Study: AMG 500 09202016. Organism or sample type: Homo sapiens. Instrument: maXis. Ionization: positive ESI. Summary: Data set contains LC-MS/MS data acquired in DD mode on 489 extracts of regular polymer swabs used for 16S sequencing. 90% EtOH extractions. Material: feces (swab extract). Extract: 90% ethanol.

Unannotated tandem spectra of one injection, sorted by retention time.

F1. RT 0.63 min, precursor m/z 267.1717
[
119.049 <37>
137.061 <859>
138.062 <109>
179.070 <60>
200.042 <38>
227.039 <41>
250.143 <811>
251.153 <39>
267.171 <999>
]

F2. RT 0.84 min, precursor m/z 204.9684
[
107.051 <143>
116.964 <228>
121.003 <143>
141.969 <176>
148.059 <390>
161.015 <157>
161.064 <219>
163.031 <999>
172.075 <181>
179.007 <143>
181.037 <243>
181.952 <157>
182.978 <148>
183.083 <262>
]

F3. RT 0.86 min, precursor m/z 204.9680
[
131.063 <369>
139.048 <584>
144.070 <461>
146.065 <553>
150.014 <661>
161.021 <538>
163.029 <999>
163.945 <400>
173.987 <400>
176.979 <522>
181.040 <876>
183.080 <522>
188.922 <430>
204.965 <430>
]

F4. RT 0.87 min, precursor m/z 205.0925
[
100.987 <143>
113.039 <97>
118.975 <85>
126.048 <79>
136.956 <97>
145.017 <249>
147.981 <82>
158.109 <206>
176.985 <121>
181.037 <115>
181.954 <103>
183.077 <158>
190.125 <88>
205.095 <999>
]

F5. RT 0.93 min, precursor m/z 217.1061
[
92.894 <81>
113.963 <55>
118.087 <110>
119.005 <100>
141.049 <65>
144.081 <479>
157.968 <103>
170.061 <91>
171.932 <91>
173.086 <84>
182.918 <84>
201.884 <84>
205.931 <61>
217.109 <999>
]

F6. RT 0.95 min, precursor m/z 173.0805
[
84.961 <156>
85.945 <67>
88.015 <79>
90.903 <60>
105.032 <63>
127.106 <67>
131.932 <193>
146.062 <70>
149.943 <202>
150.018 <60>
151.037 <81>
153.964 <86>
155.109 <70>
173.079 <999>
]

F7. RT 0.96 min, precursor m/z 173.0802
[
78.950 <559>
84.960 <999>
101.068 <745>
103.958 <525>
109.067 <694>
117.944 <542>
131.930 <694>
139.171 <542>
143.976 <677>
148.040 <491>
149.947 <626>
150.957 <626>
155.062 <830>
167.952 <779>
]

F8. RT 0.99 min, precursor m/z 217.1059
[
83.086 <46>
90.946 <64>
107.068 <56>
144.084 <306>
147.991 <64>
149.965 <74>
151.937 <88>
157.972 <70>
170.082 <68>
173.082 <209>
181.000 <76>
183.084 <60>
196.919 <46>
217.105 <999>
]

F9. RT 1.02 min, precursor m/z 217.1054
[
88.948 <69>
131.997 <98>
141.069 <89>
144.080 <339>
146.965 <80>
166.948 <98>
171.116 <112>
172.047 <86>
173.081 <80>
174.080 <77>
182.960 <86>
190.105 <95>
202.875 <98>
217.105 <999>
]

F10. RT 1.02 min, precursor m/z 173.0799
[
84.958 <105>
85.032 <142>
107.948 <115>
112.957 <119>
122.007 <183>
126.925 <112>
126.961 <115>
132.007 <139>
132.992 <112>
146.974 <112>
150.018 <268>
155.112 <169>
156.966 <132>
173.079 <999>
]

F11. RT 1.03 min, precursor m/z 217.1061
[
85.104 <89>
92.902 <46>
97.068 <75>
111.043 <240>
115.054 <92>
118.033 <89>
123.086 <38>
144.081 <86>
145.086 <67>
149.908 <110>
173.085 <81>
188.074 <124>
198.194 <89>
217.105 <999>
]

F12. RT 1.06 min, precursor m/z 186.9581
[
90.948 <380>
114.978 <242>
115.056 <179>
118.945 <195>
118.967 <273>
119.975 <280>
128.953 <195>
136.952 <198>
141.962 <214>
145.929 <192>
146.960 <223>
153.960 <182>
159.969 <245>
181.955 <999>
]

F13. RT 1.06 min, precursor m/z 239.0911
[
81.071 <115>
89.057 <90>
95.051 <107>
113.966 <101>
132.964 <92>
133.084 <90>
154.994 <121>
156.010 <92>
203.882 <72>
204.849 <98>
205.947 <113>
211.017 <81>
229.938 <156>
239.090 <999>
]

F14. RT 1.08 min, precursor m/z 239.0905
[
89.059 <163>
95.083 <71>
111.121 <82>
115.957 <69>
117.069 <65>
133.087 <144>
135.942 <67>
142.976 <67>
159.965 <65>
181.057 <77>
193.017 <92>
219.878 <136>
236.936 <69>
239.091 <999>
]

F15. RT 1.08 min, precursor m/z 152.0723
[
79.949 <131>
82.010 <66>
124.040 <999>
125.967 <47>
146.942 <115>
152.071 <861>
]

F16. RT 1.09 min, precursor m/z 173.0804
[
84.959 <78>
90.907 <132>
100.953 <135>
120.985 <107>
126.979 <144>
131.928 <144>
149.941 <225>
149.973 <101>
150.004 <141>
153.960 <300>
154.203 <109>
167.981 <69>
169.000 <72>
173.080 <999>
]

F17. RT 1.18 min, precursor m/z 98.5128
[
87.005 <445>
90.949 <117>
95.002 <152>
95.124 <70>
96.010 <999>
]

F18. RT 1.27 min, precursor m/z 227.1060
[
122.105 <96>
131.974 <71>
137.015 <83>
147.051 <74>
161.067 <93>
161.964 <113>
163.026 <74>
181.040 <152>
184.980 <76>
186.955 <79>
193.163 <76>
205.092 <206>
207.059 <155>
227.106 <999>
]

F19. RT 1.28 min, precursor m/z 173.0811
[
84.959 <139>
100.955 <128>
122.016 <139>
130.945 <128>
130.962 <139>
132.934 <107>
137.057 <200>
142.048 <136>
149.942 <168>
150.016 <353>
155.969 <118>
155.980 <150>
167.983 <185>
173.080 <999>
]

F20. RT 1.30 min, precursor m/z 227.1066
[
84.072 <141>
114.975 <251>
118.941 <101>
143.956 <120>
145.926 <98>
146.957 <98>
148.059 <132>
152.062 <144>
153.957 <101>
179.985 <107>
181.952 <150>
187.036 <123>
207.055 <135>
227.104 <999>
]

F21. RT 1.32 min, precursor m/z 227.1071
[
91.959 <98>
115.979 <110>
117.978 <89>
120.961 <127>
121.104 <113>
131.089 <98>
145.930 <89>
161.966 <145>
163.941 <113>
174.077 <110>
184.979 <107>
204.977 <160>
207.051 <92>
227.105 <999>
]

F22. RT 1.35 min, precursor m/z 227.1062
[
114.951 <45>
117.980 <72>
125.056 <49>
136.951 <82>
140.003 <45>
143.968 <53>
145.016 <61>
179.982 <66>
181.953 <126>
183.083 <54>
204.969 <94>
207.052 <203>
225.061 <51>
227.107 <999>
]

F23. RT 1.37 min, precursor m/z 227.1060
[
90.948 <91>
107.089 <87>
113.038 <84>
131.978 <100>
153.965 <139>
161.067 <203>
163.964 <112>
181.949 <148>
182.951 <89>
186.955 <114>
198.905 <96>
205.091 <125>
207.056 <114>
227.107 <999>
]

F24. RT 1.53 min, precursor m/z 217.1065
[
103.951 <102>
115.055 <112>
129.052 <71>
131.977 <81>
150.944 <109>
151.940 <78>
167.002 <112>
175.983 <99>
198.188 <56>
211.024 <121>
217.106 <999>
]

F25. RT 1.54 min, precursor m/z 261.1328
[
102.973 <91>
123.040 <123>
137.964 <69>
152.936 <101>
168.923 <69>
202.092 <104>
229.917 <110>
231.934 <66>
232.104 <69>
239.040 <117>
243.871 <63>
251.090 <126>
259.127 <167>
261.132 <999>
]

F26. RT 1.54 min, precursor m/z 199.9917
[
114.971 <999>
117.937 <153>
125.961 <126>
128.955 <272>
135.943 <134>
139.078 <199>
146.960 <586>
153.954 <226>
155.986 <130>
156.979 <145>
158.963 <559>
168.996 <165>
176.970 <987>
183.099 <149>
]

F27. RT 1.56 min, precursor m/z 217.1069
[
92.059 <37>
101.067 <34>
111.040 <40>
118.945 <38>
123.078 <34>
126.953 <39>
131.978 <109>
135.973 <23>
149.961 <25>
180.116 <31>
184.953 <28>
198.191 <37>
207.017 <44>
217.108 <999>
]

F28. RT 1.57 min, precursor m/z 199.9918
[
85.068 <129>
101.944 <166>
106.993 <152>
114.970 <861>
121.099 <124>
128.953 <322>
137.949 <212>
146.958 <396>
156.139 <244>
158.963 <516>
159.961 <161>
159.991 <175>
176.974 <999>
195.005 <134>
]

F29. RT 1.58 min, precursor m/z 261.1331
[
98.974 <126>
136.956 <97>
178.978 <62>
196.893 <62>
208.895 <137>
221.965 <70>
235.063 <54>
252.916 <137>
261.133 <999>
]

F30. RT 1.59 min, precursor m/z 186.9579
[
105.938 <204>
114.971 <219>
115.977 <109>
117.959 <130>
119.976 <671>
137.986 <112>
141.964 <216>
145.934 <248>
159.971 <177>
162.976 <127>
163.941 <198>
163.962 <136>
165.040 <109>
181.954 <999>
]

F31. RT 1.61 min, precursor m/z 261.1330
[
116.985 <110>
143.075 <133>
161.083 <81>
167.982 <101>
198.895 <107>
198.927 <68>
200.034 <126>
200.204 <97>
201.864 <104>
216.887 <58>
240.133 <117>
246.878 <78>
257.836 <62>
261.133 <999>
]

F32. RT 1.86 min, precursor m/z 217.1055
[
135.011 <102>
149.022 <120>
154.997 <169>
160.913 <120>
166.952 <134>
194.947 <155>
199.090 <166>
207.091 <88>
215.093 <113>
217.106 <999>
]

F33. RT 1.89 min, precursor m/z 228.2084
[
89.944 <268>
114.970 <612>
118.969 <425>
119.978 <358>
136.950 <388>
146.961 <470>
150.972 <276>
153.963 <313>
161.001 <321>
182.955 <313>
186.956 <552>
191.065 <321>
204.967 <999>
209.953 <276>
]

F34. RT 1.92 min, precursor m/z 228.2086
[
74.954 <553>
97.993 <553>
103.075 <642>
131.975 <999>
137.951 <731>
142.998 <767>
148.058 <535>
153.958 <535>
181.050 <749>
181.954 <981>
181.972 <892>
187.958 <625>
204.983 <553>
207.064 <749>
]

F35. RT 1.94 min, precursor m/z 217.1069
[
95.091 <126>
111.043 <83>
129.981 <89>
132.993 <77>
151.948 <120>
156.180 <83>
173.087 <74>
174.189 <102>
175.979 <49>
192.965 <117>
193.988 <71>
204.142 <151>
217.106 <999>
]

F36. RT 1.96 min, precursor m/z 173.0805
[
84.959 <276>
104.007 <119>
122.021 <126>
136.117 <176>
145.079 <999>
147.073 <104>
149.944 <132>
153.957 <138>
154.967 <110>
155.938 <110>
156.141 <148>
159.088 <166>
170.087 <122>
173.078 <801>
]

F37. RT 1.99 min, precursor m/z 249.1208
[
85.012 <65>
94.073 <78>
102.950 <85>
145.017 <70>
155.147 <102>
163.026 <92>
185.929 <87>
186.935 <114>
193.049 <75>
206.023 <75>
207.051 <70>
220.004 <143>
233.904 <73>
249.118 <999>
]

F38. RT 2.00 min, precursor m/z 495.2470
[
87.049 <34>
157.146 <30>
183.095 <52>
196.918 <42>
280.990 <39>
383.798 <47>
414.914 <32>
424.096 <39>
437.242 <103>
445.322 <38>
453.196 <34>
455.802 <30>
457.809 <36>
495.245 <999>
]

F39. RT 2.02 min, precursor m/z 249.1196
[
126.042 <138>
133.065 <79>
143.073 <70>
152.064 <68>
163.031 <268>
166.004 <81>
171.097 <72>
177.014 <77>
178.062 <87>
181.046 <92>
183.009 <107>
188.015 <70>
225.062 <89>
249.119 <999>
]

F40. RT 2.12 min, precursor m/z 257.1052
[
87.047 <118>
138.031 <207>
147.040 <236>
160.046 <475>
174.987 <118>
181.063 <124>
182.059 <530>
204.074 <429>
205.014 <155>
205.033 <132>
205.092 <153>
225.090 <155>
235.088 <193>
257.104 <999>
]

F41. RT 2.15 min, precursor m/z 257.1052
[
113.036 <207>
116.966 <308>
134.030 <226>
134.976 <277>
147.040 <648>
160.049 <410>
179.005 <398>
182.061 <258>
204.073 <905>
205.013 <410>
226.085 <324>
231.038 <215>
235.093 <453>
257.105 <999>
]

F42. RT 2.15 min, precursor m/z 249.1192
[
102.970 <30>
112.083 <33>
130.076 <32>
161.068 <32>
163.029 <188>
167.955 <42>
171.105 <34>
174.076 <48>
183.077 <32>
187.038 <41>
207.055 <61>
220.048 <29>
227.107 <109>
249.120 <999>
]

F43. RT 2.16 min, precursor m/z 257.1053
[
134.976 <175>
138.035 <198>
147.040 <494>
148.039 <152>
160.048 <660>
176.987 <143>
179.004 <400>
182.064 <271>
204.073 <656>
205.018 <355>
234.096 <182>
235.093 <257>
249.042 <291>
257.104 <999>
]

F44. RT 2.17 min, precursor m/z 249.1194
[
119.005 <33>
126.164 <24>
133.970 <31>
147.052 <30>
148.057 <26>
161.071 <26>
163.028 <51>
174.074 <24>
179.021 <24>
182.002 <28>
205.097 <40>
207.057 <64>
227.107 <28>
249.119 <999>
]

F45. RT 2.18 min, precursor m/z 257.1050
[
89.059 <242>
132.958 <242>
147.038 <518>
160.044 <479>
176.987 <194>
179.005 <891>
182.059 <676>
183.065 <200>
204.073 <550>
205.016 <230>
234.092 <194>
235.092 <490>
249.046 <221>
257.106 <999>
]

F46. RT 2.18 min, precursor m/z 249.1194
[
104.988 <25>
126.045 <25>
133.104 <29>
146.045 <28>
152.062 <46>
163.031 <54>
181.038 <57>
196.092 <34>
203.921 <32>
207.056 <103>
225.066 <32>
233.067 <35>
243.049 <27>
249.121 <999>
]

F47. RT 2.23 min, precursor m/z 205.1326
[
77.038 <90>
83.085 <157>
101.941 <78>
119.002 <93>
133.962 <32>
159.965 <93>
178.121 <285>
180.958 <128>
183.103 <105>
205.131 <999>
]

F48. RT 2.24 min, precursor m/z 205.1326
[
111.043 <85>
118.945 <71>
155.971 <67>
160.066 <89>
178.119 <205>
187.062 <65>
188.983 <59>
196.129 <110>
205.131 <999>
]

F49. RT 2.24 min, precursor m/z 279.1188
[
138.036 <269>
146.042 <209>
147.041 <626>
160.052 <310>
161.069 <306>
178.999 <999>
182.058 <629>
204.072 <565>
205.014 <383>
207.059 <198>
213.922 <219>
223.034 <209>
235.090 <367>
279.116 <252>
]

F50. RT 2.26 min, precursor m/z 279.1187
[
89.060 <271>
138.033 <247>
147.042 <479>
150.969 <170>
160.049 <554>
181.060 <232>
182.061 <999>
204.073 <941>
205.016 <870>
223.029 <185>
235.093 <386>
249.045 <414>
251.081 <223>
279.118 <529>
]

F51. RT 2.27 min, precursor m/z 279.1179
[
116.964 <359>
134.973 <240>
147.038 <901>
160.048 <573>
160.990 <280>
179.002 <999>
182.060 <338>
204.076 <452>
205.018 <903>
223.028 <275>
235.087 <212>
248.032 <221>
249.044 <230>
257.104 <230>
]

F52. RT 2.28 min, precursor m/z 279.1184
[
89.061 <428>
134.974 <258>
146.042 <213>
147.039 <486>
159.049 <230>
160.047 <739>
176.987 <332>
179.001 <246>
182.059 <693>
204.071 <741>
205.015 <575>
235.090 <299>
249.042 <276>
279.122 <999>
]

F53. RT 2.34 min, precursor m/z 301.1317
[
89.059 <628>
138.034 <537>
147.040 <982>
160.046 <744>
179.004 <570>
182.061 <988>
203.076 <357>
204.074 <999>
205.016 <883>
223.026 <423>
235.090 <822>
249.044 <622>
293.066 <351>
301.135 <628>
]

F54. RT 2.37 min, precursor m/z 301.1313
[
89.060 <279>
116.965 <237>
134.975 <179>
138.023 <177>
147.040 <999>
160.047 <429>
161.048 <206>
179.000 <308>
182.062 <343>
203.075 <318>
204.072 <631>
205.015 <337>
248.036 <173>
249.042 <204>
]

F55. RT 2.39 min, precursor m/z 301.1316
[
89.059 <126>
134.973 <132>
147.038 <999>
160.046 <137>
161.045 <209>
179.001 <361>
181.067 <179>
182.060 <336>
204.075 <556>
205.018 <382>
235.092 <314>
249.043 <217>
275.058 <140>
293.076 <172>
]

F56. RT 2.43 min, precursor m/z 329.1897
[
89.060 <999>
126.095 <177>
133.086 <587>
134.091 <158>
144.079 <331>
154.034 <123>
164.043 <160>
166.089 <270>
177.111 <283>
178.120 <114>
182.064 <151>
207.068 <160>
221.141 <193>
293.079 <129>
]

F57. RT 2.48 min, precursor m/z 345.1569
[
89.060 <620>
139.036 <207>
147.039 <681>
160.047 <376>
177.115 <230>
179.002 <903>
182.058 <631>
204.074 <999>
205.016 <747>
205.073 <199>
235.091 <646>
249.043 <519>
257.107 <323>
293.070 <246>
]

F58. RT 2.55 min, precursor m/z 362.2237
[
80.055 <103>
89.060 <999>
102.067 <174>
107.069 <98>
124.081 <100>
129.084 <57>
133.086 <631>
134.090 <61>
144.078 <56>
146.096 <127>
155.104 <113>
177.112 <154>
195.125 <57>
221.137 <71>
]

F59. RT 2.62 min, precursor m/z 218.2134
[
88.075 <26>
103.096 <14>
106.090 <30>
111.121 <11>
115.968 <13>
122.095 <14>
143.091 <12>
155.107 <12>
164.003 <13>
171.080 <14>
174.193 <12>
190.955 <13>
200.199 <16>
218.213 <999>
]

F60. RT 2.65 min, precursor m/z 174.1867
[
84.081 <33>
86.098 <36>
137.130 <21>
149.945 <36>
150.013 <20>
150.079 <23>
156.180 <160>
157.181 <29>
174.188 <999>
]

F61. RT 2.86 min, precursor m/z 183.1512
[
81.069 <86>
90.948 <67>
97.969 <251>
113.964 <534>
115.980 <88>
121.066 <63>
123.080 <56>
131.977 <284>
141.957 <116>
156.139 <999>
157.139 <56>
159.967 <451>
178.983 <65>
183.155 <186>
]

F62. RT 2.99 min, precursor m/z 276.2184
[
87.044 <999>
95.082 <65>
119.002 <49>
145.024 <42>
147.085 <42>
186.189 <48>
189.215 <47>
228.195 <85>
276.217 <736>
]

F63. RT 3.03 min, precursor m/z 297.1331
[
95.087 <206>
96.091 <36>
149.098 <33>
151.113 <33>
153.128 <44>
177.132 <47>
215.135 <45>
235.133 <162>
236.136 <38>
237.111 <222>
277.219 <27>
295.113 <58>
295.153 <508>
297.133 <999>
]

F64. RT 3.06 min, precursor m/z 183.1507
[
85.065 <80>
97.969 <329>
113.965 <88>
115.980 <73>
117.979 <99>
118.941 <85>
126.970 <73>
137.955 <114>
156.141 <999>
157.146 <102>
159.971 <457>
160.993 <78>
171.984 <88>
183.151 <204>
]

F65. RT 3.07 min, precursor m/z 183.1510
[
97.967 <119>
113.966 <276>
131.977 <351>
139.023 <167>
149.130 <123>
156.139 <999>
157.144 <170>
158.006 <106>
159.971 <518>
167.037 <126>
167.144 <167>
170.058 <123>
177.984 <143>
183.150 <273>
]

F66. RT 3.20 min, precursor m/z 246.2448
[
88.074 <35>
106.087 <34>
156.174 <17>
176.153 <11>
184.171 <191>
185.182 <13>
203.130 <9>
206.109 <11>
218.213 <20>
220.222 <11>
228.234 <40>
236.109 <13>
244.243 <10>
246.244 <999>
]

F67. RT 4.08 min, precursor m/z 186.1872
[
85.102 <42>
112.978 <42>
116.973 <164>
117.980 <65>
119.977 <143>
125.131 <49>
143.959 <109>
161.951 <65>
161.971 <79>
163.968 <55>
177.005 <69>
181.965 <30>
186.188 <999>
]

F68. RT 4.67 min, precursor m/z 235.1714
[
105.067 <8>
123.044 <19>
124.045 <11>
130.978 <8>
135.078 <7>
179.108 <137>
179.167 <9>
188.789 <9>
193.925 <9>
204.026 <8>
220.150 <10>
223.029 <8>
235.171 <999>
]

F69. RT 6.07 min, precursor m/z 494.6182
[
81.104 <207>
85.103 <87>
87.083 <222>
89.098 <999>
95.128 <374>
103.082 <167>
109.149 <322>
133.144 <995>
177.187 <262>
210.186 <87>
239.255 <530>
243.228 <90>
284.795 <84>
477.583 <593>
]

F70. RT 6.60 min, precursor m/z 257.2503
[
83.088 <110>
85.100 <113>
89.059 <182>
97.067 <98>
99.086 <92>
103.073 <159>
123.114 <101>
149.137 <153>
153.128 <92>
163.147 <113>
178.159 <95>
188.177 <110>
209.188 <90>
257.252 <999>
]

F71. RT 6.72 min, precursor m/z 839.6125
[
199.171 <999>
200.175 <107>
227.203 <992>
228.206 <141>
]

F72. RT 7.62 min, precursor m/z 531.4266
[
171.138 <40>
199.172 <937>
200.173 <94>
227.203 <999>
228.206 <171>
255.232 <78>
]

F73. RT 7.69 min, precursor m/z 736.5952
[
171.139 <98>
199.171 <29>
227.203 <527>
228.207 <59>
255.234 <28>
283.266 <161>
367.361 <59>
736.594 <999>
]

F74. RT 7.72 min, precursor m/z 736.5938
[
117.093 <37>
133.088 <21>
143.108 <124>
171.141 <44>
227.202 <518>
228.204 <57>
255.233 <50>
283.264 <65>
311.295 <159>
312.301 <53>
367.360 <286>
368.362 <96>
736.595 <999>
]

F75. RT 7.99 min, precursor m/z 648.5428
[
143.106 <65>
176.129 <41>
199.167 <60>
227.202 <643>
228.208 <154>
255.234 <105>
256.239 <35>
283.265 <70>
311.297 <224>
312.298 <63>
378.228 <38>
455.420 <34>
550.402 <35>
648.543 <999>
]

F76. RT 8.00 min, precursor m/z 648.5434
[
85.104 <45>
97.100 <47>
143.108 <105>
183.175 <45>
190.123 <49>
199.173 <110>
227.205 <618>
228.212 <85>
255.231 <124>
283.262 <122>
304.159 <67>
308.736 <51>
311.295 <138>
648.541 <999>
]

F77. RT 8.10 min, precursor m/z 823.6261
[
199.171 <269>
227.202 <899>
228.206 <132>
255.234 <999>
256.238 <192>
283.264 <249>
284.268 <57>
311.298 <75>
]

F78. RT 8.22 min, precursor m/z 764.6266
[
115.076 <32>
117.091 <141>
171.141 <45>
175.136 <53>
199.173 <84>
227.203 <196>
228.207 <56>
233.180 <35>
255.234 <196>
256.237 <32>
283.267 <52>
309.281 <84>
311.297 <52>
764.628 <999>
]

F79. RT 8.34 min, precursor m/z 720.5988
[
133.089 <13>
143.110 <14>
159.116 <12>
171.139 <28>
199.173 <26>
227.203 <220>
228.208 <25>
255.233 <242>
256.235 <55>
283.266 <44>
311.294 <29>
312.294 <14>
363.193 <14>
720.600 <999>
]

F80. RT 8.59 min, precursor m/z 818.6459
[
227.203 <999>
228.206 <141>
309.281 <832>
310.284 <148>
814.612 <380>
815.615 <201>
]

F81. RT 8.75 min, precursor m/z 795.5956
[
227.201 <59>
228.204 <29>
229.211 <6>
256.237 <7>
283.261 <11>
309.281 <51>
310.284 <24>
311.291 <7>
513.344 <5>
595.421 <5>
791.645 <28>
792.649 <30>
793.634 <10>
795.595 <999>
]

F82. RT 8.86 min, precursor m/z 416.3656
[
123.080 <63>
135.080 <44>
150.068 <111>
151.076 <999>
152.081 <132>
177.092 <92>
191.108 <160>
205.126 <61>
416.367 <891>
]

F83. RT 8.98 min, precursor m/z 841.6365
[
227.202 <20>
228.205 <11>
255.233 <61>
256.237 <32>
283.266 <42>
284.268 <38>
285.272 <6>
309.278 <6>
311.296 <25>
312.299 <16>
837.683 <43>
838.693 <19>
839.687 <6>
841.637 <999>
]

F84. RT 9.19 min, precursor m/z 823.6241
[
227.202 <17>
255.232 <53>
256.233 <16>
283.263 <9>
309.283 <31>
310.282 <39>
311.296 <26>
541.373 <7>
819.676 <32>
820.688 <177>
821.690 <90>
823.626 <999>
]

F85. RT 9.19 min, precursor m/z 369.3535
[
81.073 <157>
97.104 <195>
109.101 <390>
123.116 <152>
134.111 <148>
149.132 <237>
163.149 <182>
173.131 <224>
205.199 <182>
217.203 <262>
273.241 <148>
287.271 <174>
367.316 <157>
369.349 <999>
]

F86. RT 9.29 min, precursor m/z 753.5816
[
228.206 <8>
255.233 <21>
283.265 <14>
284.263 <6>
309.282 <6>
311.296 <12>
312.299 <8>
469.318 <6>
711.373 <7>
753.583 <999>
]

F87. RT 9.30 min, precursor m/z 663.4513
[
251.051 <200>
327.078 <396>
328.081 <74>
383.141 <424>
439.201 <657>
440.204 <146>
495.265 <624>
496.268 <237>
551.329 <304>
552.332 <74>
607.387 <769>
608.390 <357>
609.385 <61>
663.449 <999>
]

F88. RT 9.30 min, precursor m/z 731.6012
[
227.200 <999>
228.205 <83>
255.232 <650>
256.234 <157>
283.264 <748>
284.270 <101>
311.295 <756>
312.300 <199>
]

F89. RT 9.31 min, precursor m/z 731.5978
[
227.200 <943>
228.207 <86>
255.232 <498>
256.237 <91>
283.262 <458>
284.267 <65>
311.255 <42>
311.295 <999>
312.294 <250>
687.434 <49>
]

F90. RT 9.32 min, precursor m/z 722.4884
[
251.047 <106>
327.080 <461>
328.082 <156>
383.136 <187>
439.200 <521>
440.206 <220>
495.264 <983>
496.266 <266>
551.324 <235>
552.343 <107>
607.380 <291>
663.452 <999>
664.454 <455>
665.462 <109>
]

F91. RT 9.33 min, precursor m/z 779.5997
[
114.087 <26>
175.014 <30>
227.214 <37>
255.229 <91>
256.238 <74>
441.423 <31>
485.255 <28>
575.375 <31>
663.452 <29>
735.709 <31>
775.811 <27>
776.683 <120>
777.673 <85>
779.597 <999>
]
